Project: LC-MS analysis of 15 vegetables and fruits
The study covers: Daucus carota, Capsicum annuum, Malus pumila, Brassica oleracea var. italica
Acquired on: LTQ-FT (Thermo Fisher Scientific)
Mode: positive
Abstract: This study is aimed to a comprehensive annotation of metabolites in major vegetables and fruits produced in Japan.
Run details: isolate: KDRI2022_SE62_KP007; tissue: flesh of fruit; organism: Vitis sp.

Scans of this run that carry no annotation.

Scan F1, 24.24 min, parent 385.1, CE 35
367.0	100
295.0	81
325.0	63
349.1	41
277.0	41
259.0	13
132.1	9
307.0	8
265.1	6
330.9	5
336.9	5
318.8	3

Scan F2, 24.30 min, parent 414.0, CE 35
324.0	100
395.8	21
294.0	17
404.9	6
301.0	4
306.1	3
353.6	3
378.0	3

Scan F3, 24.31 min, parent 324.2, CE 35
268.2	100
212.0	3

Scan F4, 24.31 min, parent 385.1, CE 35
367.1	100
295.0	98
325.0	72
277.0	55
349.1	42
259.0	17
307.0	11
265.0	10
366.5	10
348.5	7
132.0	6
337.0	4
300.9	3
330.8	3
339.2	2

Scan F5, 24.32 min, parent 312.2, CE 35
131.9	100
294.1	19
271.2	12
268.3	9
222.0	6
249.1	5
303.0	5
266.9	5
270.5	5
293.2	3
248.2	3
265.7	3
282.1	2
300.5	2

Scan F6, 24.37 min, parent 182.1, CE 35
164.9	100
136.0	25

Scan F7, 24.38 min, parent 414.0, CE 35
324.0	100
294.1	19
396.1	14
395.3	6
301.2	4
354.1	4
306.2	3

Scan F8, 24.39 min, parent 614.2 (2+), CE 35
568.3	100
596.6	67
539.3	64
434.5	63
458.2	56
485.1	56
381.1	49
534.3	48
627.2	44
575.8	42
483.1	38
519.1	35
486.4	29
595.6	29
593.4	28
452.3	28
265.1	28
444.1	27

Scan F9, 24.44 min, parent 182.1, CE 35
165.0	100
135.9	25

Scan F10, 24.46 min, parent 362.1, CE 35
181.9	100
344.1	13
316.2	11
164.9	9
315.1	5
316.9	5
136.0	4
272.1	3
345.0	3
345.8	3
320.9	2
227.7	2

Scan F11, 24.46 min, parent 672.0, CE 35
481.3	100
542.2	70
613.5	68
654.3	48
415.2	33
524.4	30
594.7	26
635.5	23
538.0	18
653.2	13
323.2	9
353.1	8
482.4	8
523.2	5

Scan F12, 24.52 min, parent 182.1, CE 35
164.9	100
136.0	26
